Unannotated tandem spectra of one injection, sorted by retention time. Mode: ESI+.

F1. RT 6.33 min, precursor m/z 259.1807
m/z:
102.929, 109.062, 118.918, 122.098, 136.932, 154.941, 172.953, 190.963, 199.134, 210.969, 215.116, 228.978, 229.131, 243.150
abundance:
0.07, 0.07, 0.14, 0.13, 0.45, 0.39, 0.50, 1.00, 0.12, 0.15, 0.24, 0.18, 0.10, 0.10

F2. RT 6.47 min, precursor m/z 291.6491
m/z:
112.993, 125.000, 131.002, 136.929, 154.941, 162.949, 181.028, 184.073, 187.024, 190.964, 198.968, 210.969, 216.976, 240.101
abundance:
0.11, 0.43, 0.08, 0.12, 0.14, 0.10, 0.11, 1.00, 0.09, 0.13, 0.18, 0.08, 0.31, 0.08

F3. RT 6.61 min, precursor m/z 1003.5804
m/z:
104.106, 184.074, 361.269, 362.269, 483.245, 484.251, 502.288, 502.331, 520.337, 521.345, 522.337, 539.820, 542.325, 543.329
abundance:
0.60, 0.18, 0.18, 0.07, 0.43, 0.11, 0.12, 0.11, 0.48, 0.21, 0.09, 0.08, 1.00, 0.19

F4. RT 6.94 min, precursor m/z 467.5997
m/z:
123.115, 149.096, 150.101, 175.108, 184.077, 189.127, 190.129, 203.147, 239.132, 257.143, 275.106, 275.154, 276.149, 307.206
abundance:
0.07, 1.00, 0.17, 0.16, 0.09, 0.85, 0.18, 0.19, 0.19, 0.26, 0.08, 0.62, 0.22, 0.07

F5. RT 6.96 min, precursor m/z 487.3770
m/z:
123.049, 155.009, 167.088, 209.086, 275.158, 293.161, 313.277, 323.304, 329.210, 349.330, 431.198, 484.360, 485.327, 487.377
abundance:
0.03, 0.03, 0.03, 0.05, 0.06, 0.05, 0.09, 0.03, 0.03, 0.03, 0.03, 0.03, 0.03, 1.00

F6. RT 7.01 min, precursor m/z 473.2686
m/z:
165.087, 190.961, 195.002, 228.978, 246.984, 255.212, 308.944, 313.273, 353.263, 364.968, 415.225, 433.234, 449.197, 467.210
abundance:
0.12, 0.09, 0.08, 0.10, 0.09, 0.15, 0.18, 0.58, 0.08, 0.08, 0.13, 1.00, 0.20, 0.11

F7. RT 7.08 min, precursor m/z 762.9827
m/z:
104.107, 105.111, 184.074, 313.275, 459.249, 460.250, 478.330, 479.335, 485.780, 496.340, 515.316, 515.815, 518.323, 519.323
abundance:
1.00, 0.06, 0.11, 0.09, 0.29, 0.06, 0.19, 0.07, 0.04, 0.09, 0.09, 0.06, 0.22, 0.05

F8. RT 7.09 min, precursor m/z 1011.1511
m/z:
104.107, 459.247, 460.250, 496.339, 510.355, 515.311, 515.817, 518.321, 519.324, 520.328, 762.981, 763.481, 926.514, 1011.149
abundance:
0.46, 0.43, 0.08, 0.04, 0.06, 0.04, 0.02, 1.00, 0.18, 0.02, 0.03, 0.03, 0.03, 0.03

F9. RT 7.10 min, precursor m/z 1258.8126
m/z:
104.107, 459.247, 496.339, 510.354, 515.314, 518.321, 519.325, 762.984, 763.483, 1010.650, 1011.147, 1011.653, 1013.649, 1014.653
abundance:
1.00, 0.21, 0.14, 0.22, 0.12, 0.83, 0.21, 0.14, 0.08, 0.19, 0.23, 0.13, 0.24, 0.11

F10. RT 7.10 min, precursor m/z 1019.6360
m/z:
104.107, 184.074, 459.249, 460.252, 478.329, 496.340, 497.343, 498.346, 518.322, 519.329, 520.332, 550.260, 653.360, 991.668
abundance:
0.39, 0.38, 0.04, 0.05, 0.12, 1.00, 0.32, 0.06, 0.11, 0.10, 0.07, 0.05, 0.05, 0.04

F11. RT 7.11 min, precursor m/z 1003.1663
m/z:
104.107, 184.073, 459.251, 460.252, 478.328, 496.281, 496.339, 497.342, 510.349, 518.322, 519.326, 520.327, 991.656, 992.689
abundance:
0.46, 0.33, 0.23, 0.08, 0.11, 0.06, 1.00, 0.25, 0.05, 0.77, 0.23, 0.04, 0.06, 0.05

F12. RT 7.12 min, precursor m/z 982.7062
m/z:
104.108, 184.073, 459.246, 460.251, 478.333, 496.338, 497.341, 498.349, 518.321, 519.325, 520.334
abundance:
0.25, 0.14, 0.36, 0.08, 0.02, 0.41, 0.13, 0.04, 1.00, 0.22, 0.04

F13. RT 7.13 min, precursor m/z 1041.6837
m/z:
104.107, 184.074, 258.112, 459.248, 478.334, 496.340, 497.343, 518.324, 519.327, 528.344, 546.356, 547.361, 568.339, 1041.680
abundance:
0.39, 0.51, 0.06, 0.10, 0.08, 1.00, 0.29, 0.17, 0.05, 0.08, 0.94, 0.31, 0.10, 0.11

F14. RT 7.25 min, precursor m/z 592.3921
m/z:
95.063, 181.026, 182.093, 184.073, 199.119, 200.105, 217.130, 218.125, 240.099, 261.103, 320.143, 321.207, 339.217, 592.390
abundance:
0.03, 0.03, 0.08, 0.04, 0.25, 0.04, 1.00, 0.05, 0.06, 0.05, 0.06, 0.05, 0.07, 0.39

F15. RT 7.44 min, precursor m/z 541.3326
m/z:
86.095, 104.108, 146.981, 184.073, 216.976, 240.104, 339.220, 339.289, 445.271, 475.212, 485.263, 486.267, 504.278, 504.344
abundance:
0.03, 0.45, 0.19, 0.11, 0.05, 0.03, 0.04, 0.25, 0.03, 0.07, 1.00, 0.07, 0.03, 0.11

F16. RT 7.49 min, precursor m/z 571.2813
m/z:
112.076, 166.086, 184.073, 192.103, 201.055, 225.056, 310.142, 336.160, 338.140, 373.109, 401.100, 458.194, 486.195, 487.191
abundance:
0.20, 0.12, 1.00, 0.23, 0.30, 0.12, 0.24, 0.18, 0.28, 0.37, 0.12, 0.17, 0.53, 0.17

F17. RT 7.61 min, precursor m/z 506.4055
m/z:
104.107, 105.111, 132.102, 154.935, 184.071, 451.212, 506.405
abundance:
0.73, 0.03, 0.23, 0.01, 0.05, 0.02, 1.00

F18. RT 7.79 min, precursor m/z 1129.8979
m/z:
109.027, 149.135, 177.169, 181.136, 189.166, 205.187, 249.174, 263.198, 323.278, 341.289, 342.286, 359.302, 360.304, 462.186
abundance:
0.08, 0.08, 0.10, 0.09, 0.09, 0.13, 0.10, 0.11, 0.18, 0.39, 0.11, 1.00, 0.45, 0.08

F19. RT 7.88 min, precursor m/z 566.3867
m/z:
137.093, 146.064, 151.075, 165.092, 166.094, 174.062, 179.105, 191.102, 192.064, 205.122, 219.139, 426.352, 427.358, 428.363
abundance:
0.06, 0.05, 0.08, 1.00, 0.15, 0.04, 0.05, 0.03, 0.04, 0.09, 0.04, 0.04, 0.14, 0.05

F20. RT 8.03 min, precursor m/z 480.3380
m/z:
139.077, 149.092, 165.096, 205.125, 219.134, 239.130, 240.132, 257.142, 258.149, 275.152, 276.158, 277.161, 293.160, 407.283
abundance:
0.03, 0.04, 0.05, 0.06, 0.03, 0.07, 0.03, 0.27, 0.03, 1.00, 0.17, 0.04, 0.11, 0.06

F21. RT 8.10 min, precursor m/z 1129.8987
m/z:
149.132, 177.164, 195.138, 209.153, 223.168, 245.227, 249.185, 263.200, 323.273, 341.284, 342.287, 359.294, 360.297, 361.300
abundance:
0.03, 0.03, 0.04, 0.03, 0.03, 0.03, 0.03, 0.03, 0.05, 0.14, 0.04, 1.00, 0.25, 0.03

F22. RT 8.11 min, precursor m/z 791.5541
m/z:
359.295, 397.242, 399.282, 415.253, 416.255, 433.260, 434.267, 451.272, 452.280, 453.276, 755.521, 756.532, 773.530, 791.545
abundance:
0.10, 0.03, 0.05, 0.18, 0.05, 0.48, 0.11, 1.00, 0.27, 0.05, 0.04, 0.03, 0.03, 0.26

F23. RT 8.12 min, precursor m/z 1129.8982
m/z:
149.132, 163.148, 177.164, 195.138, 209.154, 223.169, 249.185, 263.200, 323.273, 341.284, 342.287, 359.294, 360.297, 361.300
abundance:
0.03, 0.03, 0.03, 0.04, 0.03, 0.03, 0.03, 0.03, 0.06, 0.15, 0.04, 1.00, 0.25, 0.03

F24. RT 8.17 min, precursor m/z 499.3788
m/z:
163.116, 165.090, 184.075, 397.241, 398.244, 415.257, 433.262, 434.281, 451.270, 469.367, 470.363, 471.361, 497.363, 499.374
abundance:
0.08, 0.09, 0.45, 0.11, 0.09, 0.36, 0.67, 0.08, 0.87, 0.32, 0.10, 0.08, 0.15, 1.00

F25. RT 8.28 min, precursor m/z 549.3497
m/z:
104.110, 146.984, 180.105, 229.171, 230.170, 240.140, 255.153, 257.167, 258.166, 341.310, 342.307, 422.252, 487.286, 547.339
abundance:
0.05, 0.21, 0.15, 0.08, 0.04, 0.05, 0.10, 1.00, 0.27, 0.09, 0.06, 0.07, 0.05, 0.05

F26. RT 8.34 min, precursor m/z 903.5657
m/z:
184.075, 187.022, 205.115, 247.214, 289.203, 291.229, 293.250, 337.199, 455.242, 471.343, 546.339, 622.024, 644.020, 903.562
abundance:
0.04, 0.04, 0.04, 0.04, 0.03, 0.05, 0.03, 0.04, 0.04, 0.04, 0.04, 0.05, 0.03, 1.00

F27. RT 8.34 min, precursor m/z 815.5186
m/z:
184.076, 308.215, 330.208, 375.254, 397.231, 398.273, 399.259, 439.214, 456.310, 479.250, 551.052, 559.612, 622.035, 815.511
abundance:
0.05, 0.03, 0.03, 0.03, 0.03, 0.04, 0.03, 0.03, 0.03, 0.04, 0.03, 0.03, 0.05, 1.00

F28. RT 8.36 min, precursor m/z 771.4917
m/z:
133.086, 184.076, 265.103, 322.163, 353.195, 397.267, 398.278, 399.283, 415.286, 569.839, 623.410, 624.412, 752.442, 771.482
abundance:
0.05, 0.07, 0.06, 0.05, 0.07, 0.47, 0.12, 0.06, 0.12, 0.06, 0.07, 0.05, 0.05, 1.00

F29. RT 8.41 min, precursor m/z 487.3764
m/z:
181.120, 209.084, 245.212, 341.300, 342.310, 343.306, 381.196, 413.239, 431.249, 447.218, 449.254, 464.234, 485.345, 487.376
abundance:
0.02, 0.02, 0.03, 0.03, 0.02, 0.05, 0.02, 0.04, 0.04, 0.03, 0.15, 0.03, 0.03, 1.00

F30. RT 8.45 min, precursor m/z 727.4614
m/z:
124.077, 149.130, 177.113, 180.107, 201.013, 227.120, 283.080, 293.135, 371.108, 531.168, 533.112, 589.024, 725.492, 727.460
abundance:
0.02, 0.02, 0.02, 0.02, 0.02, 0.02, 0.02, 0.02, 0.03, 0.02, 0.02, 0.02, 0.02, 1.00

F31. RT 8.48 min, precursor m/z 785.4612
m/z:
184.074, 248.191, 261.182, 279.069, 344.182, 346.410, 356.270, 508.304, 511.912, 531.301, 568.082, 621.987, 628.059, 785.469
abundance:
0.16, 0.05, 0.05, 0.05, 0.05, 0.06, 0.05, 0.06, 0.05, 0.05, 0.05, 0.06, 0.05, 1.00

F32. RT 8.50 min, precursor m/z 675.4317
m/z:
89.065, 104.105, 184.071, 207.129, 235.118, 247.207, 279.155, 291.231, 292.240, 332.984, 341.306, 355.991, 385.210, 622.022
abundance:
0.49, 1.00, 0.97, 0.95, 0.62, 0.98, 0.47, 0.63, 0.49, 0.47, 0.49, 0.50, 0.53, 0.73

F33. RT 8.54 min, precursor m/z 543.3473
m/z:
104.107, 124.996, 146.982, 184.074, 216.979, 240.101, 334.957, 341.303, 477.230, 487.278, 488.281, 506.300, 506.357, 507.361
abundance:
0.61, 0.04, 0.21, 0.10, 0.08, 0.05, 0.05, 0.28, 0.05, 1.00, 0.08, 0.04, 0.14, 0.05

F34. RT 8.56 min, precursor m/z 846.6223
m/z:
104.107, 146.978, 341.303, 487.277, 488.282, 489.285, 546.348, 547.356, 548.354
abundance:
0.34, 0.04, 0.03, 0.84, 0.22, 0.04, 1.00, 0.28, 0.06

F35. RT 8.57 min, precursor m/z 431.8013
m/z:
104.109, 151.076, 184.074, 189.007, 191.105, 205.121, 321.207, 337.183, 339.178, 339.219, 340.226, 355.193, 357.236, 375.242
abundance:
0.15, 0.67, 1.00, 0.13, 0.30, 0.13, 0.20, 0.16, 0.11, 0.61, 0.12, 0.22, 0.16, 0.14

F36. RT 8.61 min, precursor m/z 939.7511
m/z:
339.221, 340.226, 357.231, 358.236, 375.243, 376.245, 639.494, 640.497, 641.501
abundance:
0.20, 0.04, 0.66, 0.12, 0.20, 0.04, 1.00, 0.38, 0.09

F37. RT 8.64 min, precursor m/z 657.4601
m/z:
185.011, 189.006, 203.022, 215.059, 271.086, 289.095, 299.117, 336.178, 337.182, 338.185, 339.184, 355.192, 356.197, 357.194
abundance:
0.08, 0.15, 0.10, 0.09, 0.16, 0.08, 0.20, 0.11, 0.48, 0.10, 0.24, 1.00, 0.22, 0.11

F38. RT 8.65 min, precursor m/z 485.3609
m/z:
119.086, 173.100, 285.099, 301.208, 321.276, 322.281, 334.159, 339.223, 348.997, 365.184, 382.294, 409.248, 442.826, 485.359
abundance:
0.06, 0.07, 0.06, 0.06, 0.29, 0.15, 0.06, 0.06, 0.06, 0.08, 0.09, 0.06, 0.07, 1.00

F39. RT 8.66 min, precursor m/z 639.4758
m/z:
195.970, 206.082, 321.207, 337.101, 339.173, 339.219, 340.223, 357.230, 358.234, 362.240, 375.241, 376.244, 477.339, 639.482
abundance:
0.04, 0.04, 0.15, 0.05, 0.05, 0.64, 0.11, 1.00, 0.24, 0.05, 0.23, 0.04, 0.04, 0.09

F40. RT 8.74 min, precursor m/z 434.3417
m/z:
137.060, 138.063, 150.069, 151.077, 161.132, 175.079, 177.089, 178.093, 253.192, 255.213, 271.202, 273.213, 289.216, 290.214
abundance:
0.07, 0.07, 0.16, 0.05, 0.49, 0.13, 1.00, 0.08, 0.10, 0.07, 0.07, 0.06, 0.37, 0.09

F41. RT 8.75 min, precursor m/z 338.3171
m/z:
107.086, 116.987, 133.973, 172.117, 189.041, 207.873, 240.079, 245.061, 245.957, 268.303, 269.302, 283.101, 331.222, 338.314
abundance:
0.05, 0.06, 0.06, 0.05, 0.06, 0.07, 0.06, 0.05, 0.06, 1.00, 0.37, 0.06, 0.05, 0.58

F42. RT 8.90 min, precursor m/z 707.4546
m/z:
110.070, 184.076, 221.156, 323.094, 325.172, 327.205, 334.104, 365.136, 368.966, 470.179, 552.108, 622.044, 649.449, 707.453
abundance:
0.03, 0.03, 0.03, 0.04, 0.03, 0.03, 0.03, 0.05, 0.03, 0.03, 0.03, 0.04, 0.06, 1.00

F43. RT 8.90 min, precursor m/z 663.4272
m/z:
130.048, 153.087, 172.115, 179.148, 235.115, 309.149, 324.140, 363.288, 379.224, 385.191, 397.203, 605.433, 622.032, 663.425
abundance:
0.03, 0.03, 0.03, 0.03, 0.03, 0.02, 0.03, 0.03, 0.02, 0.03, 0.03, 0.08, 0.15, 1.00

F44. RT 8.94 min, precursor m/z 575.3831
m/z:
135.082, 137.062, 147.119, 210.090, 299.199, 337.886, 374.210, 481.294, 517.373, 518.373, 521.840, 557.119, 573.036, 575.379
abundance:
0.03, 0.03, 0.03, 0.03, 0.03, 0.03, 0.03, 0.03, 0.14, 0.07, 0.03, 0.03, 0.03, 1.00

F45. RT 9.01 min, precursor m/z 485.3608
m/z:
154.045, 165.089, 186.068, 187.071, 205.171, 227.102, 319.262, 321.275, 322.279, 323.281, 355.219, 362.304, 483.343, 485.358
abundance:
0.01, 0.03, 0.02, 0.03, 0.01, 0.01, 0.01, 0.57, 0.16, 0.02, 0.02, 0.01, 0.03, 1.00

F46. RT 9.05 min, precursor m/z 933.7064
m/z:
337.205, 355.216, 356.218, 373.227, 635.455, 636.458, 637.462
abundance:
0.07, 0.29, 0.06, 0.11, 1.00, 0.38, 0.08

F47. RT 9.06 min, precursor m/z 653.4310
m/z:
215.058, 217.052, 271.084, 289.095, 299.116, 353.176, 355.179, 371.188, 372.192, 373.188, 374.190, 375.186, 391.199, 653.429
abundance:
0.24, 0.08, 0.17, 0.10, 0.12, 0.18, 0.13, 1.00, 0.25, 0.56, 0.13, 0.17, 0.09, 0.10

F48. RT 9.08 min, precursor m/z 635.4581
m/z:
337.112, 337.160, 337.205, 338.209, 355.215, 356.220, 357.219, 373.226, 374.230, 635.455
abundance:
0.02, 0.02, 0.22, 0.03, 1.00, 0.18, 0.02, 0.35, 0.07, 0.16

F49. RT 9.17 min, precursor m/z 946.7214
m/z:
483.344, 484.351, 485.356, 486.361
abundance:
0.05, 1.00, 0.51, 0.12

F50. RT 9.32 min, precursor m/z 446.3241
m/z:
109.103, 120.083, 149.095, 149.134, 161.135, 163.150, 165.091, 166.096, 177.095, 182.955, 189.089, 191.112, 205.125, 294.238
abundance:
0.05, 0.11, 0.03, 0.03, 0.04, 0.02, 1.00, 0.17, 0.02, 0.03, 0.03, 0.03, 0.05, 0.02

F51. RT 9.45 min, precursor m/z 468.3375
m/z:
151.076, 152.080, 165.092, 177.092, 191.106, 203.105, 204.114, 205.118, 213.091, 217.119, 225.046, 321.277, 389.089, 431.353
abundance:
1.00, 0.11, 0.07, 0.13, 0.30, 0.11, 0.06, 0.13, 0.10, 0.13, 0.09, 0.26, 0.07, 0.07

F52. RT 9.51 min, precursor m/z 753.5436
m/z:
165.088, 166.088, 184.073, 265.108, 309.218, 591.395, 591.435, 592.439, 593.443, 594.445, 610.443, 611.453, 622.036, 718.505
abundance:
0.09, 0.08, 0.08, 0.07, 0.07, 0.07, 0.07, 1.00, 0.58, 0.14, 0.21, 0.09, 0.10, 0.08

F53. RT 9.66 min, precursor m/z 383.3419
m/z:
123.039, 135.975, 151.071, 160.102, 161.139, 173.089, 174.986, 189.088, 210.918, 215.122, 233.107, 247.077, 252.931, 383.343
abundance:
0.05, 0.05, 0.06, 0.34, 0.05, 0.05, 0.05, 0.07, 0.07, 0.05, 0.05, 0.05, 0.05, 1.00

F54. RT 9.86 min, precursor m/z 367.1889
m/z:
116.971, 116.985, 143.001, 148.964, 157.016, 170.996, 173.013, 174.991, 176.987, 189.005, 191.004, 199.026, 203.021, 299.134
abundance:
0.23, 0.18, 0.29, 0.38, 0.25, 0.30, 0.30, 1.00, 0.29, 0.76, 0.29, 0.26, 0.20, 0.26

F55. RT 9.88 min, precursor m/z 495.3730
m/z:
105.112, 173.004, 184.068, 263.132, 267.163, 285.173, 286.175, 303.186, 304.188, 307.110, 321.178, 363.174, 441.212, 442.216
abundance:
0.03, 0.03, 0.07, 0.03, 0.11, 0.31, 0.08, 1.00, 0.12, 0.06, 0.03, 0.04, 0.07, 0.04

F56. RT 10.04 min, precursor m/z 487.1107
m/z:
97.066, 157.071, 200.205, 203.115, 227.044, 244.008, 301.061, 321.267, 349.142, 352.942, 484.328, 485.113, 485.360, 487.110
abundance:
0.04, 0.04, 0.04, 0.04, 0.07, 0.04, 0.06, 0.05, 0.04, 0.04, 0.04, 0.50, 1.00, 0.32

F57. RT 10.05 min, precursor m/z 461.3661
m/z:
149.094, 165.092, 166.096, 203.106, 223.064, 225.044, 226.044, 229.119, 281.050, 283.033, 285.015, 299.062, 300.061, 444.359
abundance:
0.15, 1.00, 0.20, 0.85, 0.30, 0.77, 0.15, 0.19, 0.16, 0.16, 0.12, 1.00, 0.20, 0.15

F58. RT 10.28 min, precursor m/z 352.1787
m/z:
131.000, 142.999, 157.017, 167.036, 170.994, 174.988, 181.053, 185.011, 189.006, 199.001, 199.027, 203.020, 307.134, 311.191
abundance:
0.46, 0.30, 0.42, 0.29, 0.34, 0.59, 0.36, 0.63, 1.00, 0.23, 0.33, 0.40, 0.27, 0.25

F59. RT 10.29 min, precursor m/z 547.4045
m/z:
293.180, 294.187, 311.190, 312.193, 313.190, 329.201, 330.202, 334.210
abundance:
0.21, 0.03, 1.00, 0.22, 0.02, 0.44, 0.09, 0.03

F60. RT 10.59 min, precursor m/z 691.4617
m/z:
104.100, 133.106, 149.100, 184.075, 185.089, 333.178, 347.265, 380.248, 423.245, 424.841, 488.322, 649.315, 649.979, 691.463
abundance:
0.05, 0.05, 0.05, 1.00, 0.05, 0.05, 0.05, 0.05, 0.05, 0.05, 0.05, 0.05, 0.05, 0.63

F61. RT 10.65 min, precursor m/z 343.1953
m/z:
105.032, 165.046, 166.029, 183.070, 189.097, 207.015, 211.066, 213.080, 260.029, 281.104, 289.109, 295.821, 341.185, 343.194
abundance:
0.13, 0.06, 0.08, 0.06, 0.10, 0.05, 0.09, 0.07, 0.05, 0.05, 0.07, 0.06, 0.05, 1.00

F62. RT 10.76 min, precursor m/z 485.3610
m/z:
125.063, 174.897, 176.992, 186.065, 191.077, 227.105, 239.091, 317.213, 321.276, 322.278, 323.272, 348.143, 483.345, 485.359
abundance:
0.03, 0.03, 0.03, 0.04, 0.03, 0.05, 0.04, 0.03, 0.83, 0.11, 0.03, 0.03, 0.09, 1.00

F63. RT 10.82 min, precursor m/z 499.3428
m/z:
112.119, 121.108, 138.099, 147.121, 179.070, 184.075, 256.063, 264.194, 337.205, 358.173, 395.250, 485.273, 497.358, 499.343
abundance:
0.04, 0.05, 0.05, 0.07, 0.06, 0.08, 0.05, 0.06, 0.06, 0.04, 0.05, 0.05, 0.09, 1.00

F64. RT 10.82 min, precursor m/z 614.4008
m/z:
189.001, 255.070, 275.072, 277.094, 278.095, 295.099, 332.152, 333.151, 334.167, 335.169, 336.172, 337.176, 351.159, 353.179
abundance:
0.12, 0.12, 0.14, 0.15, 0.23, 0.12, 0.12, 0.18, 0.87, 1.00, 0.22, 0.12, 0.18, 0.12

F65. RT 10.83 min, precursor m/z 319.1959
m/z:
95.087, 128.986, 146.994, 147.124, 151.040, 158.078, 165.011, 173.133, 177.163, 239.096, 244.100, 257.109, 299.159, 319.196
abundance:
0.24, 0.19, 0.22, 0.14, 0.12, 0.14, 0.13, 0.12, 0.11, 0.13, 0.11, 0.15, 0.12, 1.00

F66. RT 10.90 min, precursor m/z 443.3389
m/z:
121.102, 143.072, 146.058, 149.096, 150.099, 159.092, 165.092, 188.069, 189.072, 189.129, 226.161, 339.220, 340.228, 441.290
abundance:
0.04, 0.03, 0.04, 1.00, 0.12, 0.06, 0.09, 0.17, 0.03, 0.04, 0.03, 0.10, 0.03, 0.03

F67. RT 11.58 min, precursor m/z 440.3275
m/z:
123.041, 137.100, 158.035, 159.039, 160.051, 176.988, 177.087, 178.094, 199.075, 203.182, 305.281, 306.280, 315.158, 440.324
abundance:
0.02, 0.01, 0.25, 0.02, 0.03, 0.01, 0.01, 0.01, 0.04, 0.01, 0.13, 0.02, 0.01, 1.00

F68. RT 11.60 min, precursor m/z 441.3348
m/z:
158.033, 159.041, 160.050, 165.090, 176.044, 176.985, 177.989, 199.072, 200.076, 213.087, 305.279, 306.287, 422.315, 441.330
abundance:
0.38, 0.07, 0.05, 0.03, 0.04, 0.01, 0.01, 0.08, 0.01, 0.03, 0.23, 0.05, 0.02, 1.00

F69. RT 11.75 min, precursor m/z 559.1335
m/z:
223.063, 225.051, 226.045, 227.043, 287.008, 288.008, 300.058, 301.064, 302.066, 355.074, 356.072, 357.064, 358.064, 559.132
abundance:
0.05, 0.05, 0.04, 0.04, 0.04, 0.03, 0.03, 0.05, 0.03, 0.03, 0.04, 0.05, 0.02, 1.00

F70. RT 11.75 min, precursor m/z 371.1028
m/z:
167.054, 169.033, 250.968, 267.001, 268.983, 269.976, 270.976, 281.048, 283.030, 285.010, 286.009, 287.011, 299.062, 303.021
abundance:
0.21, 0.08, 0.10, 0.30, 0.39, 0.11, 0.11, 0.10, 0.27, 1.00, 0.25, 0.14, 0.51, 0.10

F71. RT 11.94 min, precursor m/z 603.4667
m/z:
321.212, 322.218, 339.168, 339.222, 340.226, 341.230, 357.235, 601.418
abundance:
0.21, 0.03, 0.04, 1.00, 0.24, 0.03, 0.16, 0.02

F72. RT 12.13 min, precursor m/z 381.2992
m/z:
131.000, 140.991, 142.999, 145.015, 153.020, 167.038, 174.991, 181.054, 185.010, 189.005, 191.003, 199.026, 203.020, 217.038
abundance:
0.38, 0.22, 0.20, 0.24, 0.32, 0.19, 0.56, 0.20, 0.34, 1.00, 0.27, 0.57, 0.49, 0.22

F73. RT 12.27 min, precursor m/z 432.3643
m/z:
123.081, 150.066, 151.075, 152.082, 164.084, 175.070, 177.095, 189.095, 191.105, 192.108, 205.120, 414.348, 415.354, 416.350
abundance:
0.07, 0.22, 1.00, 0.20, 0.07, 0.06, 0.05, 0.07, 0.44, 0.07, 0.08, 0.70, 0.15, 0.07

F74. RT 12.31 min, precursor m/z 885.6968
m/z:
454.342, 455.346, 456.350, 885.690
abundance:
1.00, 0.32, 0.05, 0.10

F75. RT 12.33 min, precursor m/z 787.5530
m/z:
184.072, 185.077, 281.136, 357.275, 395.253, 396.257, 397.276, 415.278, 427.304, 455.345, 524.505, 525.494, 785.563, 787.545
abundance:
0.20, 0.04, 0.02, 0.06, 0.10, 0.06, 0.05, 0.07, 0.02, 0.03, 0.03, 0.05, 0.02, 1.00

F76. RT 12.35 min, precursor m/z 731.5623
m/z:
109.102, 135.114, 149.136, 184.073, 221.158, 243.222, 249.187, 275.211, 321.264, 339.284, 357.278, 358.277, 365.133, 729.433
abundance:
0.08, 0.08, 0.09, 1.00, 0.08, 0.06, 0.06, 0.07, 0.13, 0.07, 0.63, 0.06, 0.06, 0.08

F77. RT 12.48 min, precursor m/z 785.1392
m/z:
86.096, 184.073, 185.078, 207.214, 219.048, 238.257, 270.903, 278.836, 312.272, 320.126, 524.500, 525.509, 578.595, 785.143
abundance:
0.05, 1.00, 0.08, 0.05, 0.06, 0.05, 0.06, 0.05, 0.06, 0.06, 0.42, 0.24, 0.06, 0.51

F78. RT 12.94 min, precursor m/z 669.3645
m/z:
286.027, 306.279, 307.282, 318.053, 320.048, 346.081, 348.082, 364.097, 496.462, 622.027, 623.029, 631.170, 632.167, 669.367
abundance:
0.33, 1.00, 0.46, 0.20, 0.08, 0.10, 0.07, 0.07, 0.11, 0.15, 0.13, 0.16, 0.13, 0.15

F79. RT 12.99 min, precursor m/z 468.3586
m/z:
109.096, 176.980, 186.062, 187.074, 188.078, 199.050, 256.146, 279.118, 303.087, 305.289, 335.819, 468.355
abundance:
0.07, 0.05, 0.43, 0.08, 0.06, 0.07, 0.06, 0.06, 0.05, 0.15, 0.06, 1.00

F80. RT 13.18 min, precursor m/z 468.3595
m/z:
123.089, 141.958, 143.069, 160.076, 180.075, 181.081, 186.067, 196.130, 227.095, 305.279, 306.288, 399.791, 466.362, 468.357
abundance:
0.07, 0.06, 0.08, 0.15, 0.07, 0.07, 0.35, 0.08, 0.08, 0.17, 0.08, 0.08, 0.08, 1.00

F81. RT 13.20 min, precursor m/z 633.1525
m/z:
225.045, 281.052, 285.011, 286.004, 287.009, 299.065, 300.064, 301.071, 355.069, 356.074, 357.064, 358.064, 361.024, 633.146
abundance:
0.05, 0.03, 0.07, 0.04, 0.04, 0.05, 0.07, 0.03, 0.07, 0.04, 0.13, 0.04, 0.06, 1.00

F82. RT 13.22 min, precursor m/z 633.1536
m/z:
223.062, 225.043, 227.040, 285.010, 287.006, 299.060, 300.059, 301.057, 355.068, 356.069, 357.069, 358.065, 361.027, 633.148
abundance:
0.09, 0.06, 0.03, 0.04, 0.05, 0.05, 0.04, 0.06, 0.06, 0.07, 0.08, 0.03, 0.04, 1.00

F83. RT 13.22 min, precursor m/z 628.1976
m/z:
167.055, 223.063, 224.066, 225.043, 266.999, 281.048, 285.009, 299.061, 300.061, 355.068, 356.069, 357.065, 359.027, 371.098
abundance:
0.13, 0.70, 0.14, 0.42, 0.12, 0.12, 0.55, 0.57, 0.18, 1.00, 0.31, 0.16, 0.32, 0.15

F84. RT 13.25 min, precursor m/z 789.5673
m/z:
184.074, 185.078, 247.169, 357.279, 358.287, 359.283, 397.270, 398.277, 415.284, 416.292, 433.293, 787.572, 789.561
abundance:
0.04, 0.01, 0.01, 0.02, 0.01, 0.01, 0.05, 0.01, 0.06, 0.01, 0.01, 0.01, 1.00

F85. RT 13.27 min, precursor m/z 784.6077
m/z:
146.979, 184.073, 185.076, 189.168, 201.162, 247.166, 321.257, 339.247, 339.269, 340.270, 357.277, 358.282, 359.289, 599.505
abundance:
0.03, 1.00, 0.08, 0.04, 0.03, 0.07, 0.03, 0.04, 0.05, 0.03, 0.88, 0.27, 0.04, 0.03

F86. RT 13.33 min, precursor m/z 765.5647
m/z:
149.133, 184.072, 185.076, 186.080, 194.999, 249.194, 337.247, 339.265, 355.212, 355.261, 356.261, 357.279, 358.282, 373.272
abundance:
0.07, 0.68, 0.19, 0.18, 0.07, 0.06, 0.11, 0.15, 0.06, 0.46, 0.14, 1.00, 0.29, 0.29

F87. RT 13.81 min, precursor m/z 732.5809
m/z:
134.982, 158.083, 184.074, 203.141, 215.185, 229.159, 304.192, 321.263, 332.218, 339.260, 340.274, 414.300, 415.302, 619.473
abundance:
0.12, 0.07, 0.39, 0.08, 0.12, 0.10, 0.08, 0.20, 0.07, 0.18, 0.09, 1.00, 0.31, 0.07

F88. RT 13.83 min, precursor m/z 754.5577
m/z:
146.982, 184.073, 185.064, 195.013, 253.905, 313.253, 323.219, 342.283, 365.136, 454.289, 473.107, 679.520, 737.557, 754.562
abundance:
0.06, 0.83, 0.07, 0.06, 0.05, 0.05, 0.05, 0.06, 0.05, 0.07, 0.08, 0.05, 0.08, 1.00

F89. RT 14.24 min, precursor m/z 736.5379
m/z:
145.103, 184.074, 189.012, 196.139, 209.146, 221.115, 257.202, 323.149, 516.499, 611.441, 611.481, 621.532, 734.561, 736.534
abundance:
0.06, 0.62, 0.06, 0.07, 0.06, 0.07, 0.06, 0.06, 0.05, 0.06, 0.07, 0.06, 0.06, 1.00

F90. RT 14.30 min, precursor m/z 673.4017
m/z:
82.074, 87.047, 182.897, 184.072, 201.165, 263.244, 308.296, 309.298, 316.077, 318.078, 334.076, 641.377, 642.378, 659.329
abundance:
0.04, 0.04, 0.04, 0.40, 0.08, 0.05, 1.00, 0.20, 0.07, 0.04, 0.12, 0.11, 0.07, 0.04

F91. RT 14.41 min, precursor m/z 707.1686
m/z:
184.073, 223.066, 224.060, 225.062, 299.062, 300.068, 301.063, 355.071, 356.072, 357.071, 361.029, 373.098, 597.484, 707.170
abundance:
0.12, 0.06, 0.03, 0.04, 0.07, 0.06, 0.04, 0.09, 0.08, 0.10, 0.06, 0.04, 0.09, 1.00

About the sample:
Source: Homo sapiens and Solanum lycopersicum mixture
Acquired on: maXis
Run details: extract: 70/30 methanol/water, SPE Oasis HLB; serum percent: 75; material: mixture of human serum (NIST SRM 1950), human fecal extracts and tomato seedling extract
Dataset: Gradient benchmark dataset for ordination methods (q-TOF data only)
